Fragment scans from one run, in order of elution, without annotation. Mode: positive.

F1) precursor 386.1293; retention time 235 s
-----
64.8956, 4
80.9481, 7
122.8983, 5
127.9615, 5
229.1086, 51
230.1158, 29
231.1241, 31
232.9275, 32
250.9387, 13
352.9552, 6
386.1283, 100
-----

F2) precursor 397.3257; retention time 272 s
-----
80.9480, 6
90.9768, 3
104.0025, 4
173.9961, 3
194.9353, 3
301.1929, 3
370.3825, 3
379.3139, 100
380.3152, 28
397.3250, 39
-----

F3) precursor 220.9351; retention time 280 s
-----
58.0657, 23
90.9768, 100
91.0544, 4
119.0492, 23
133.0648, 2
135.0441, 7
139.9632, 3
163.0394, 9
163.0757, 3
174.9850, 2
178.1229, 22
179.1065, 3
-----

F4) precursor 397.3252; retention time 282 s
-----
80.9480, 4
90.9769, 3
164.8186, 2
242.9890, 2
325.9528, 2
379.3142, 100
380.3179, 32
397.3248, 37
-----

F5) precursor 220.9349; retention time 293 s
-----
58.0656, 24
90.9767, 100
91.0543, 2
105.0339, 2
113.9637, 2
119.0495, 22
135.0444, 8
153.9800, 5
161.0964, 3
163.0393, 10
163.0757, 3
165.0550, 3
178.1228, 27
198.9782, 2
-----

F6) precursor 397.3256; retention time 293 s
-----
80.9481, 4
379.3142, 100
380.3167, 37
397.3248, 26
-----

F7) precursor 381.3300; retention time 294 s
-----
59.0496, 20
80.9482, 11
115.1118, 3
129.0477, 15
145.0430, 17
173.1532, 4
184.8043, 3
341.1831, 3
381.3306, 100
-----

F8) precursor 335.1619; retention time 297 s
-----
69.0452, 5
80.9480, 12
90.9768, 5
138.0369, 3
335.1613, 100
-----

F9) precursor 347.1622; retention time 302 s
-----
80.9480, 30
90.9770, 21
95.0158, 3
112.1325, 3
214.1523, 3
347.1614, 100
-----

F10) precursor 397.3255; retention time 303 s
-----
379.3143, 100
380.3168, 34
397.3247, 26
-----

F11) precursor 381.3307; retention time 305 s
-----
69.0452, 1
80.9478, 2
90.9767, 2
129.0480, 18
131.0270, 2
145.0428, 20
147.0227, 1
196.9328, 1
305.3805, 1
348.2912, 1
363.3163, 9
365.3017, 2
369.2680, 1
381.3300, 100
-----

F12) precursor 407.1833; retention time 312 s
-----
59.0496, 5
60.9374, 5
80.9481, 6
90.9768, 12
163.2034, 6
407.1837, 100
-----

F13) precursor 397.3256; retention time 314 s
-----
89.0598, 3
379.3143, 100
380.3170, 30
397.3266, 17
-----

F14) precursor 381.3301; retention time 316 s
-----
64.9782, 1
80.9482, 1
90.9767, 4
129.0480, 19
130.0487, 1
131.0268, 3
145.0428, 24
147.0220, 1
297.6837, 1
347.2878, 3
363.3206, 9
364.3215, 1
365.2979, 4
381.3298, 100
-----

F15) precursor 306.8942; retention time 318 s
-----
89.0593, 5
90.9767, 100
91.0540, 4
95.0857, 5
104.9763, 3
109.1015, 4
124.0868, 3
133.0644, 22
142.0781, 4
154.1433, 3
157.1018, 7
171.0140, 5
201.1734, 3
305.3027, 14
-----

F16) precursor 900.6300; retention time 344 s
-----
147.1201, 29
197.0119, 14
213.0066, 15
214.9852, 18
229.0011, 66
254.9625, 19
254.9993, 8
267.0895, 8
281.1043, 15
283.0838, 8
325.0771, 23
409.1714, 8
433.2980, 100
434.2986, 28
-----

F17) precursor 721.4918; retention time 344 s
-----
61.0109, 6
73.0469, 19
75.0264, 9
77.0420, 19
91.0574, 68
93.0364, 14
105.0731, 26
119.0887, 5
129.1094, 13
133.1045, 15
147.1199, 100
165.1310, 6
217.1984, 31
231.2133, 6
-----

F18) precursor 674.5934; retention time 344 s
-----
69.0702, 3
83.0856, 3
153.0033, 15
155.0194, 15
171.0141, 100
172.0143, 8
327.2719, 2
405.2874, 3
407.3003, 23
408.3024, 8
639.5580, 17
640.5576, 11
-----

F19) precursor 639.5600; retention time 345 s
-----
69.0702, 3
81.0697, 3
97.1014, 2
153.0041, 15
155.0192, 18
171.0140, 100
172.0140, 4
309.3260, 9
310.3105, 25
311.3121, 5
327.3360, 10
407.3018, 9
593.5976, 3
639.5593, 3
-----

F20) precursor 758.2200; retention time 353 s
-----
73.0471, 26
91.0574, 53
149.0448, 19
167.0555, 48
225.0430, 23
239.0948, 31
281.0504, 11
285.0086, 9
299.0609, 100
300.0613, 20
344.9764, 14
355.0702, 12
359.0287, 34
429.0883, 9
-----

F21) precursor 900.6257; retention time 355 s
-----
91.0575, 15
147.1203, 18
213.0069, 17
214.9856, 28
229.0014, 59
247.0121, 12
267.0891, 22
281.1049, 13
283.0854, 7
299.0796, 7
325.0777, 14
433.2979, 100
434.3015, 32
509.2973, 12
-----

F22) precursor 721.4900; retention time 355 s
-----
59.0317, 13
61.0109, 10
73.0471, 24
75.0263, 9
77.0420, 22
91.0574, 73
93.0367, 15
105.0730, 29
129.1093, 10
133.1044, 23
147.1199, 100
161.1359, 10
217.1981, 32
231.2129, 10
-----

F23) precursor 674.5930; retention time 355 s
-----
69.0701, 2
153.0036, 13
155.0189, 13
171.0142, 100
172.0145, 7
405.2843, 2
407.3006, 19
408.3001, 4
639.5548, 10
640.5549, 8
-----

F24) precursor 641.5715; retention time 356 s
-----
73.0288, 4
89.0599, 4
137.0095, 2
153.0031, 16
154.0036, 2
155.0191, 13
156.0196, 3
164.1335, 2
171.0140, 100
172.0142, 14
173.0110, 3
207.0863, 3
389.2920, 17
407.3032, 12
-----

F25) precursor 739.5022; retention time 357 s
-----
59.0496, 11
171.0141, 11
197.0117, 10
213.0069, 18
214.9859, 30
229.0015, 71
232.9972, 9
247.0121, 13
267.0883, 10
281.1051, 16
283.0841, 12
307.2112, 18
433.2985, 100
434.3006, 33
-----

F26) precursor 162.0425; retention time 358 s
-----
110.0046, 39
114.9565, 7
114.9800, 30
119.0103, 22
120.0559, 6
121.0160, 96
121.0759, 7
122.0715, 21
122.0843, 9
132.9905, 37
134.9862, 7
139.0267, 96
157.9861, 17
162.0431, 100
-----

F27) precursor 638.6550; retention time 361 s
-----
69.0704, 5
153.0036, 7
155.0191, 6
171.0142, 100
228.9298, 6
309.3250, 31
310.3088, 98
311.3123, 26
327.3365, 36
390.9552, 6
407.3022, 24
530.8077, 6
593.5971, 9
594.5981, 8
-----

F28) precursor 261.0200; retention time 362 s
-----
107.0601, 6
128.9842, 6
152.0005, 4
152.9846, 18
156.9789, 4
170.9947, 22
176.0004, 35
184.9747, 4
194.0110, 100
195.0142, 14
201.0758, 4
214.9846, 4
219.9892, 4
238.0012, 28
-----

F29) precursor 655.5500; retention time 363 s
-----
53.0005, 3
91.9235, 3
112.0526, 3
153.0037, 16
155.0196, 15
171.0140, 100
172.0141, 7
407.3017, 25
408.3060, 4
525.2523, 4
-----

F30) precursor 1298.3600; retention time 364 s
-----
73.0473, 43
91.0574, 100
167.0557, 9
225.0432, 17
285.0093, 35
286.0082, 12
299.0616, 57
355.0700, 52
356.0699, 13
357.0687, 15
359.0286, 31
360.0320, 11
752.0145, 9
1228.5800, 10
-----

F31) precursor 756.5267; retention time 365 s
-----
91.0574, 5
167.0553, 10
213.0068, 14
214.9858, 19
229.0016, 54
247.0118, 11
267.0890, 15
281.1057, 12
283.0847, 9
299.0615, 12
307.2112, 16
359.0302, 5
433.2981, 100
434.3003, 35
-----

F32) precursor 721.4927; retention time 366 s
-----
59.0317, 9
61.0110, 9
73.0472, 19
75.0264, 10
77.0420, 16
83.0854, 9
91.0574, 63
93.0365, 12
105.0730, 22
129.1093, 9
133.1044, 18
147.1201, 100
217.1984, 31
231.2144, 12
-----

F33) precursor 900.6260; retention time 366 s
-----
91.0573, 14
147.1201, 20
197.0121, 15
213.0062, 19
214.9859, 20
229.0015, 58
240.9834, 11
247.0121, 13
254.9628, 18
254.9982, 12
267.0908, 12
281.1048, 14
433.2986, 100
434.2987, 39
-----

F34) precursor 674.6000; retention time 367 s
-----
90.9361, 4
116.0694, 4
147.0667, 4
153.0036, 17
155.0195, 19
171.0139, 100
399.8157, 5
407.3002, 37
408.3028, 5
424.2542, 5
449.1542, 4
639.5554, 9
-----

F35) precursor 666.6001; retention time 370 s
-----
137.0073, 3
153.0038, 18
155.0194, 23
171.0139, 100
172.0150, 5
181.2090, 3
318.7402, 3
385.9612, 3
390.2955, 3
391.3046, 14
392.3073, 6
623.2812, 4
643.5861, 6
644.5908, 4
-----

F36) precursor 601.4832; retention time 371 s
-----
73.0435, 5
76.0207, 5
91.9276, 21
144.0211, 7
197.0117, 6
213.0067, 27
214.9859, 14
229.0007, 67
247.0122, 12
281.1051, 7
283.2631, 100
311.2930, 48
601.4876, 12
-----

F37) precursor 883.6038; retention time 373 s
-----
91.0577, 30
91.9249, 11
147.1202, 36
197.0119, 14
213.0068, 17
214.9858, 31
229.0016, 63
240.9830, 10
247.0108, 10
254.9617, 11
267.0894, 11
314.2484, 9
433.2982, 100
434.3006, 38
-----

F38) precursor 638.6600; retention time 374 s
-----
110.1469, 5
153.0034, 10
155.0189, 10
171.0140, 78
211.0996, 5
309.3255, 33
310.3097, 100
311.3134, 24
327.3380, 10
357.7691, 7
407.1968, 5
407.3010, 8
593.6012, 11
630.7546, 5
-----

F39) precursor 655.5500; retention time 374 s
-----
69.0704, 3
81.0704, 5
91.9250, 4
109.9591, 4
153.0034, 18
155.0192, 18
171.0141, 100
172.0138, 6
223.7816, 4
378.4146, 3
407.3019, 23
408.3045, 4
-----

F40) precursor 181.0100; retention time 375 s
-----
57.9353, 4
98.9612, 8
114.9562, 4
115.9642, 3
116.9719, 100
117.9796, 3
125.9722, 6
139.9879, 87
140.9958, 18
148.9618, 7
164.0820, 4
171.9777, 5
-----

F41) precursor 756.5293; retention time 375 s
-----
91.9286, 9
167.0563, 7
171.0137, 7
213.0068, 19
214.9841, 29
229.0012, 87
247.0131, 9
267.0899, 9
281.1050, 18
283.0838, 9
299.0587, 7
307.2109, 20
433.2983, 100
434.3015, 39
-----

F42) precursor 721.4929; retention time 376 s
-----
59.0317, 7
73.0471, 15
77.0420, 14
79.0210, 6
91.0574, 48
93.0369, 8
105.0731, 18
129.1092, 14
133.1042, 16
147.1200, 100
161.1360, 8
165.1308, 7
217.1985, 38
231.2132, 15
-----

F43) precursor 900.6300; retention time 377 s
-----
91.0574, 16
147.1202, 26
213.0068, 16
214.9859, 14
229.0012, 48
240.9830, 11
247.0113, 10
254.9629, 11
256.9787, 11
267.0894, 11
281.1056, 17
433.2986, 100
434.3005, 31
579.3723, 12
-----

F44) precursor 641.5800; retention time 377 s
-----
57.0704, 4
73.0288, 5
81.0920, 4
89.0595, 5
153.0030, 7
155.0188, 23
171.0139, 100
172.0141, 7
345.8099, 4
389.2897, 8
407.2998, 21
579.0624, 4
-----

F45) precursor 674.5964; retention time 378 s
-----
55.0548, 6
55.9207, 3
72.0569, 4
115.9646, 5
152.0448, 4
153.0030, 8
155.0191, 21
171.0141, 100
342.1203, 5
407.3000, 38
408.2985, 10
550.3206, 5
639.5557, 5
-----

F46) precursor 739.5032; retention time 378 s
-----
171.0141, 16
197.0109, 18
213.0066, 23
214.9860, 40
229.0014, 100
230.0019, 14
232.9969, 13
247.0117, 19
267.0901, 25
281.1051, 18
283.0837, 17
307.2109, 17
433.2983, 100
434.3011, 33
-----

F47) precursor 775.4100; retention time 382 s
-----
73.0470, 44
91.0574, 100
91.9288, 12
93.0368, 11
223.0633, 37
225.0429, 32
227.0225, 11
283.0298, 9
285.0090, 66
299.0618, 15
355.0700, 72
356.0672, 12
371.1023, 9
654.8524, 8
-----

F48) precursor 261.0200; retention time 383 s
-----
91.9287, 3
128.9844, 7
152.0010, 3
152.9843, 11
156.9794, 5
170.9951, 22
176.0003, 37
177.0042, 3
184.9753, 4
194.0110, 100
195.0140, 7
214.9846, 3
217.0281, 3
238.0009, 33
-----

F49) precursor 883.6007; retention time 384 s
-----
91.0574, 8
147.1197, 26
213.0071, 8
214.9863, 22
229.0021, 55
240.9834, 10
254.9626, 7
254.9990, 8
281.1054, 8
325.0750, 10
409.1709, 9
433.2993, 100
434.2986, 23
457.5520, 7
-----

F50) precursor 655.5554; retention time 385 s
-----
81.0701, 7
95.0855, 5
101.1352, 5
107.1402, 4
108.9596, 5
153.0038, 9
155.0191, 25
171.0140, 100
172.0131, 7
185.0276, 5
240.8248, 4
366.8820, 5
407.3006, 22
408.3043, 4
-----

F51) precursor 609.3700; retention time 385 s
-----
59.0319, 8
73.0471, 47
75.0264, 22
77.0420, 33
91.0574, 100
93.0366, 65
105.0730, 16
268.9781, 19
282.2791, 17
285.0097, 39
299.0621, 16
310.3091, 12
355.0698, 30
593.3339, 8
-----

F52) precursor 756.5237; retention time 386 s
-----
91.0574, 24
167.0554, 28
197.0114, 17
213.0068, 20
214.9856, 36
229.0018, 90
230.0019, 18
247.0112, 20
281.1049, 21
283.0298, 17
299.0617, 20
307.2118, 28
433.2989, 100
434.3005, 35
-----

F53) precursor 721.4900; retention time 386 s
-----
59.0315, 14
61.0109, 15
73.0471, 35
75.0264, 19
77.0420, 24
79.0213, 11
83.0858, 9
91.0574, 91
93.0367, 17
105.0731, 32
129.1095, 9
133.1043, 22
147.1199, 100
217.1980, 24
-----

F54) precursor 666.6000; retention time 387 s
-----
115.9638, 4
153.0034, 15
155.0191, 16
171.0141, 100
299.0621, 3
318.3014, 3
391.3075, 14
433.0135, 3
643.5883, 5
-----

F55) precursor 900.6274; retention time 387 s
-----
91.0577, 13
147.1201, 31
197.0116, 12
213.0078, 14
214.9856, 24
229.0014, 63
247.0133, 13
254.9641, 17
267.0908, 15
268.9791, 6
281.1042, 14
325.0791, 15
433.2989, 100
434.3009, 33
-----

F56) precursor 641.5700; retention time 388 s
-----
57.0704, 5
153.0032, 12
155.0187, 26
171.0141, 100
177.0469, 5
389.2868, 7
407.2993, 10
408.3067, 7
-----

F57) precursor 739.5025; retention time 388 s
-----
171.0140, 11
197.0110, 12
213.0065, 23
214.9863, 27
229.0014, 71
239.1131, 11
247.0116, 22
267.0891, 14
281.1045, 20
283.0842, 12
297.1003, 9
307.2115, 19
433.2983, 100
434.2983, 31
-----

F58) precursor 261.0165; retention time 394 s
-----
128.9849, 10
152.9842, 12
170.9949, 21
176.0005, 48
177.0041, 3
184.9753, 3
194.0110, 100
195.0149, 11
214.9851, 5
217.0279, 3
219.9904, 7
238.0007, 33
239.0051, 3
261.0151, 3
-----

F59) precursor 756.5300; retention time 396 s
-----
147.1203, 4
198.9907, 4
213.0058, 15
214.9863, 13
229.0016, 48
247.0120, 7
267.0899, 14
281.1056, 19
283.0839, 13
297.1014, 6
307.2114, 15
325.0764, 4
433.2984, 100
434.2997, 33
-----

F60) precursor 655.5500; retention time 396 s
-----
71.0088, 3
95.0856, 6
153.0038, 21
155.0192, 16
171.0139, 100
185.0307, 6
407.3006, 24
470.8380, 4
556.5841, 5
-----

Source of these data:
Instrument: Q Exactive
Run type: blank
Study: ONR MouseStudy
Keywords: Sleep Disruption
Accession: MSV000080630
